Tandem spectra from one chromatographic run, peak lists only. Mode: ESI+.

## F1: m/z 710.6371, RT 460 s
319.8707	4
409.3141	6
410.5024	5
411.3332	28
423.2326	4
437.3377	100
439.3839	51
465.5049	4
467.3658	15
521.4967	4
549.4539	36
577.4509	62
642.0807	8
693.2817	7

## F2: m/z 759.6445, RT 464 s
221.0915	11
248.9909	33
265.3195	8
281.0642	100
282.0510	89
341.1334	8
342.0517	7
429.9977	26
461.8721	9
472.4100	11
502.9154	26
503.9301	46
622.7640	27
673.9608	7
690.7647	9
691.7729	9
712.7687	7
750.1455	10

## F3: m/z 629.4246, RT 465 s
296.9091	5
355.2908	100
356.2847	19
366.8665	12
419.8634	9
444.9501	9
453.5455	5
468.4857	25
502.8555	15
557.9636	10
560.9509	67
582.6719	12

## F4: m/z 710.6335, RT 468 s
367.4092	5
409.2267	5
411.3515	47
413.2346	11
423.1380	6
437.3188	100
439.4550	52
465.2765	26
467.2350	28
493.5712	4
521.4183	5
549.3522	40
574.0920	8
577.4576	53
604.9563	5
625.6783	5
642.8236	12
693.1909	11

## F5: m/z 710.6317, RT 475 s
201.1364	4
411.3575	38
437.3175	100
438.2757	6
439.4200	29
465.5010	11
467.2842	20
549.9481	4
577.5157	33
641.7769	4
642.7595	12
664.8916	11
665.4047	5
693.6457	6

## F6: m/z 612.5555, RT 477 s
281.1419	9
283.1531	4
313.2352	16
339.2477	16
341.3125	16
355.0870	64
356.1324	33
357.0224	100
372.0196	4
373.1622	4
423.1241	6
543.5829	8
577.4436	13
594.5922	13
595.5037	7

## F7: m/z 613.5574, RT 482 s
222.1946	14
268.1371	7
281.2318	7
282.0954	9
282.9133	8
314.2761	7
340.0784	14
341.3138	5
355.0845	26
356.1328	66
357.0541	100
358.0040	69
372.8641	8
462.7191	10
476.7878	20
531.1266	7
544.7845	47
578.6837	5

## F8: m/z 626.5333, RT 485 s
327.1774	18
353.3723	5
355.2420	13
437.3015	5
465.3776	100
479.2614	4
557.7541	9
558.7582	11
609.3294	22

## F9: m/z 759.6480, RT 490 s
266.0505	5
281.1031	100
282.1028	27
298.6933	7
341.9979	12
356.1108	6
428.8716	8
429.9240	11
503.0578	15
600.4970	5
690.6453	11

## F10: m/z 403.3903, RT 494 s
189.9622	16
205.2219	8
230.9494	7
266.9165	44
277.1316	26
284.3297	17
318.9550	16
329.0500	8
334.8452	100
342.8024	11
357.1826	32
385.2602	25

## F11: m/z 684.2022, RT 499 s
221.0964	4
340.9932	27
355.0563	19
428.9243	100
666.8351	5

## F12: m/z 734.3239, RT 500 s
262.8076	36
432.9091	5
435.0924	26
439.2612	29
461.2238	11
545.3636	8
597.6886	62
665.7819	27
687.6364	5
699.8237	26
717.5952	100

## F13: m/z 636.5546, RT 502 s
334.7735	7
337.0901	5
339.3261	40
365.3244	7
447.2231	8
489.1770	12
501.1368	9
510.1393	7
554.9039	13
567.4977	9
568.7823	24
601.5331	100
619.0101	44
619.5945	85

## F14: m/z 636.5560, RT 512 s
243.9632	9
337.2836	22
339.2670	29
365.2346	9
388.2284	9
486.9530	6
500.3151	6
500.8706	9
505.5970	7
550.7736	15
568.2728	4
568.9092	21
601.4581	100
619.4564	93

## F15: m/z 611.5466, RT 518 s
221.1930	11
267.0999	10
268.0996	7
281.0913	6
354.9959	72
355.9609	100
372.0377	10
542.6933	4
543.6699	4
576.6072	7
578.0269	4
593.7402	5
594.3857	6

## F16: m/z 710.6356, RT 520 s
411.0589	37
437.3087	100
438.9254	15
439.4661	44
465.4948	13
467.2276	13
523.2884	10
549.4738	31
574.8658	5
577.4759	46
642.4964	6
666.7297	14
675.0728	19
693.5025	10

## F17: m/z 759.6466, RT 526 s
250.0955	7
281.1275	94
282.1078	75
299.8579	8
341.0367	16
356.0909	5
415.9943	14
429.1331	43
429.9355	55
503.0324	19
503.8541	100
518.5876	13
563.7690	10
623.0381	43
623.6364	4
691.5101	23
713.1330	9
742.4946	21

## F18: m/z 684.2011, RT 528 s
267.1314	5
340.9932	35
355.0519	22
428.9550	100

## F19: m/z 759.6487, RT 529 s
207.2314	8
264.9506	8
281.0148	100
282.0874	72
341.1184	22
342.3117	12
428.9444	17
429.8651	28
430.4135	8
460.3188	7
503.2237	7
503.9664	76
622.9616	16
624.5975	7
691.0575	8
699.1349	9
700.8631	11
728.6173	19

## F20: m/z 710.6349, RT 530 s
409.0363	5
411.3082	59
437.3661	100
439.2861	42
465.3542	9
549.5075	16
577.4797	40
641.5939	4
675.1851	7
675.7274	6
692.6158	15

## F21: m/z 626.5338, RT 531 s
221.1304	6
327.2763	25
353.2607	7
355.2453	8
465.2870	100
558.8374	5
609.3769	11

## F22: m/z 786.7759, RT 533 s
442.8182	5
499.4546	6
582.9030	24
650.6555	23
718.4507	100
719.0000	7
769.2267	10

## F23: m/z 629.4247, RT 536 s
355.2903	33
356.2288	8
440.2827	29
468.4588	51
493.1285	17
493.8182	4
502.8523	22
560.7998	100
561.8578	62
583.3636	4
611.2792	17
612.3041	26

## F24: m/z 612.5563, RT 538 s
221.2056	6
223.2733	4
269.0180	7
281.1716	9
283.0596	10
313.1745	16
339.1753	19
341.1913	12
355.0234	84
355.9502	39
356.9984	100
476.7737	8
486.8708	5
543.6861	8
544.7280	7
577.5921	18
578.9963	7
595.2324	25

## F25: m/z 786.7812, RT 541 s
637.0465	11
645.8182	5
650.9483	12
701.4008	9
704.9877	24
717.2639	18
718.5803	100
719.0909	7

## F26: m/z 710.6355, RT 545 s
411.3886	63
437.2485	100
439.3333	37
465.2909	28
466.3077	4
467.3601	6
523.1303	4
549.4672	24
573.9957	6
574.7674	9
577.4911	55
642.7847	11
692.8884	11
693.6445	6

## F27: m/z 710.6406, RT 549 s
411.3181	49
437.3498	100
439.3133	57
465.4048	13
467.5130	11
490.8638	4
495.5051	4
549.4772	20
573.7391	13
574.8820	7
577.5711	50
584.1890	6
591.2751	8
642.0096	7
670.5115	4
675.1648	8
693.3520	20

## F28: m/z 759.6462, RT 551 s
207.1355	7
265.0055	10
280.9445	100
282.0491	74
283.0530	19
341.0450	24
429.1832	13
429.9745	27
502.9520	9
503.8771	38
519.9174	14
622.5906	6
674.6808	7
677.2332	8
691.9785	28
709.3978	7
741.4175	6
750.6014	8

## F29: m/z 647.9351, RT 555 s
170.0390	12
374.3163	20
388.4546	5
423.2388	12
475.4173	17
510.5825	16
519.8696	11
579.6942	100
583.5078	12
588.3636	6
629.5009	14
630.4082	15

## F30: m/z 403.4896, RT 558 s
175.1449	5
190.0146	8
216.9961	6
259.1312	5
265.9912	9
266.9083	20
284.2237	25
323.2719	8
329.1305	4
334.8325	100
335.9385	14
345.2585	6
357.1349	5
385.1758	10

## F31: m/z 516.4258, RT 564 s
176.1245	7
236.0477	5
243.0293	19
327.3578	18
355.3420	26
379.8661	5
383.2247	9
415.3143	16
444.5295	15
447.9020	65
448.8076	17
470.0916	20
471.0358	19
481.3634	100
495.5533	12
498.3146	5
499.2151	32

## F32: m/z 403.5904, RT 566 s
130.0828	10
189.9512	12
266.7680	21
269.2253	6
270.0005	9
273.3049	6
283.1845	9
293.1376	5
311.3749	9
317.9079	8
326.3106	4
327.3230	6
328.7276	9
334.8856	100
336.0031	9
383.8590	4
385.1643	61
393.9145	11

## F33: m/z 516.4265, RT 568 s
234.9537	9
243.1931	36
327.2497	44
341.2888	26
355.3759	16
389.9534	10
415.2910	36
430.9143	14
447.8238	100
448.8209	49
453.1348	10
455.8097	20
469.7189	11
470.9608	37
472.0484	9
481.4176	69
488.3240	9
499.3039	26

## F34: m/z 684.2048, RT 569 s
281.2155	5
340.9891	40
354.9649	15
410.3047	4
428.9416	100
615.8061	10

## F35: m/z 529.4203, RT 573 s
230.2713	14
301.1320	9
315.6813	12
322.7742	9
379.0475	7
392.8156	44
402.8535	25
403.9132	23
443.7742	12
460.8351	100
461.7248	10
483.0397	8
488.2375	10
493.5934	7
494.3457	92
508.7273	4
511.4030	12

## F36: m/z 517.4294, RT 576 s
171.0367	5
181.1411	6
244.2303	4
282.9469	4
358.7127	10
366.9501	4
380.7675	22
431.8661	5
448.8694	100
454.3033	14
471.1714	9
472.1516	19
482.2827	28
500.1419	4

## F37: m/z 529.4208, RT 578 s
358.6903	5
367.9567	7
391.0016	6
392.7317	8
446.9879	10
460.6780	100
461.5542	8
476.4987	7
494.3233	76
500.7650	6
511.4318	9
512.0867	11

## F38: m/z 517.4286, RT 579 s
328.1885	8
355.2897	8
363.8591	7
380.9590	6
415.2692	10
448.0455	6
448.7772	100
449.6794	7
461.3160	7
482.5295	15
499.3347	23
500.2760	8

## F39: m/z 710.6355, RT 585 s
411.2578	37
437.2207	100
439.3105	36
549.5750	20
573.6650	12
577.4929	32
642.7616	21
693.5358	14

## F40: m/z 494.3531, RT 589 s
327.2464	14
328.2697	30
349.1342	50
350.2038	100

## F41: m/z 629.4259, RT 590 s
355.3590	44
356.3205	53
454.4894	7
467.4329	25
468.5614	24
478.4991	6
486.9974	12
492.7160	23
493.2204	8
500.6808	9
560.7645	100
582.5905	10
601.6850	8

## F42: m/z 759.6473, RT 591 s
281.0090	100
282.2103	52
298.1301	7
342.0447	5
429.2222	4
430.1320	6
473.0487	6
494.5127	5
504.0289	34
528.8639	8
553.2307	7
608.8317	9
617.8613	6
622.5540	10
623.5025	5
676.5956	7
690.7217	7
691.7440	10

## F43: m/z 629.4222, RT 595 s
342.1818	7
355.3589	20
356.1749	95
377.6754	11
407.2348	12
411.0000	5
423.0000	5
440.3076	15
454.3636	17
467.5195	31
491.8708	11
492.8013	84
560.7275	100
561.9091	5
568.7292	17
573.4545	5
593.7273	5
611.4062	10

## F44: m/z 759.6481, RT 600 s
281.1257	100
282.0408	47
325.7220	11
342.1715	31
356.0722	19
429.0558	48
430.0627	16
486.5090	9
503.1019	26
504.0576	34
583.7720	7
618.2728	4
622.7863	33
623.6739	10
651.4155	8
691.7679	10
714.3112	8
742.5890	10

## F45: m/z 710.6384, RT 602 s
411.1874	66
435.4964	5
436.1365	8
437.3071	100
439.3547	56
465.3105	16
493.4690	14
549.2310	23
574.9516	15
577.4435	43
578.0338	4
601.4221	4
642.0208	10
642.8308	17
693.3130	16

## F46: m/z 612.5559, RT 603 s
221.2007	7
267.0244	8
269.1236	6
281.0406	9
313.3205	11
339.1804	16
341.2888	10
355.0011	65
356.0360	34
357.0079	100
370.9668	6
372.8355	5
544.8398	9
577.4361	12
579.1000	4
594.5927	13
595.2635	13

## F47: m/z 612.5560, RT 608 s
266.9490	6
267.9523	4
281.0773	11
282.9637	5
312.8099	5
313.3286	10
339.2429	8
341.2880	15
354.9547	50
356.0797	28
357.0278	100
543.3585	5
594.6062	13
595.4171	15

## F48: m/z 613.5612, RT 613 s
282.2724	6
313.3657	7
314.3016	20
340.3593	6
342.3574	7
355.0463	31
356.0605	100
357.0275	65
358.0396	85
371.9882	10
373.9013	11
416.1375	5
476.9383	27
486.5006	6
544.6883	19
545.6713	18
595.5434	27
596.5635	10

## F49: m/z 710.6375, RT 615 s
395.3159	7
411.3828	66
437.3454	100
438.2321	8
439.3565	77
463.3116	8
465.5316	30
467.4314	21
549.5926	10
563.4437	11
574.9108	10
577.1901	29
577.7193	32
584.4948	7
624.6799	7
642.8391	22
679.1358	4
693.6290	22

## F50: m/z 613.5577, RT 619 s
229.2172	6
281.1802	10
281.8644	19
340.3651	14
342.0859	20
355.0050	35
356.0470	79
357.0612	71
357.9581	100
372.1773	9
476.7300	21
495.1375	6
496.3625	9
544.7907	32
545.8624	7
578.5383	17
595.4392	21
595.9996	16

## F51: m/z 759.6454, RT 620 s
267.1396	7
281.0591	79
282.0620	51
299.1445	9
341.0003	14
355.9635	12
429.0807	27
430.1729	60
503.9368	100
583.6001	11
622.6517	75
623.2202	12
685.7618	9
690.7984	37
713.3108	8
724.6364	4

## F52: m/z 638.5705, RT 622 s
263.2858	13
321.2239	4
327.1377	4
339.3106	38
341.2784	100
365.3296	58
367.3015	23
463.5266	8
569.7050	12
570.7658	9
575.6505	12
603.3845	66
620.5404	6
621.4046	53

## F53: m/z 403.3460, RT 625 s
177.1346	5
189.9179	7
266.9263	28
284.2878	27
334.8231	100
348.0515	4
357.2247	5
367.2650	6
385.2787	22

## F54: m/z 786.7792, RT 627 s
233.1818	5
265.2727	5
351.3253	12
385.1302	16
465.3781	26
467.3210	12
598.4513	21
645.4774	100
650.6671	48
704.4546	5
718.6879	47
740.7698	17
751.3636	7
769.7645	19

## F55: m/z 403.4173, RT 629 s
123.1297	4
190.0163	19
217.1871	8
229.2368	5
266.0552	6
266.9531	36
277.0015	10
318.0170	9
321.0930	9
324.8647	6
328.9259	19
334.9023	100
343.3144	12
385.2942	21

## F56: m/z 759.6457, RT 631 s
220.8592	7
281.0687	100
282.2074	68
298.8653	6
341.0838	16
355.1412	18
416.1826	14
428.7537	6
430.0279	31
503.8125	54
622.6122	26
661.4080	17
690.8246	28
691.7214	14

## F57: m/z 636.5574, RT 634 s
266.3170	5
337.3195	6
339.3025	19
351.0999	15
365.3307	7
400.3215	10
423.2235	5
484.5815	8
499.9517	10
500.9025	14
510.8162	9
533.2227	5
568.6716	12
575.6832	7
591.5896	5
601.5114	63
618.3174	5
619.4280	100

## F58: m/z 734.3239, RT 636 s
437.4067	10
461.4546	5
535.4945	15
573.5077	12
574.7273	4
575.2332	18
597.9142	36
665.5986	100
675.9883	22
699.4446	19
716.4493	20
717.5455	4

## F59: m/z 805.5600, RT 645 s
184.0874	100
492.5977	5
527.0853	7
586.6788	6
601.2185	4
700.1276	4
736.6028	11
737.6475	10
758.4807	8
759.2717	10
787.5422	13
788.6365	9

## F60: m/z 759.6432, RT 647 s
281.0996	100
282.0392	59
359.4091	8
414.8650	9
429.1461	26
430.0027	50
502.3636	4
502.9188	16
504.1002	64
554.9492	16
609.3129	10
622.7067	41
690.6434	15
724.6858	8
741.3162	8

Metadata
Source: Mus musculus
Instrument: LTQ-FT Thermo Scientific
Treatment: fed high-fat diet
Genotype: wild type
Material: hepatocyte lipid droplets
Method: TG positive mode LC-MS, LTQ ion trap
Project: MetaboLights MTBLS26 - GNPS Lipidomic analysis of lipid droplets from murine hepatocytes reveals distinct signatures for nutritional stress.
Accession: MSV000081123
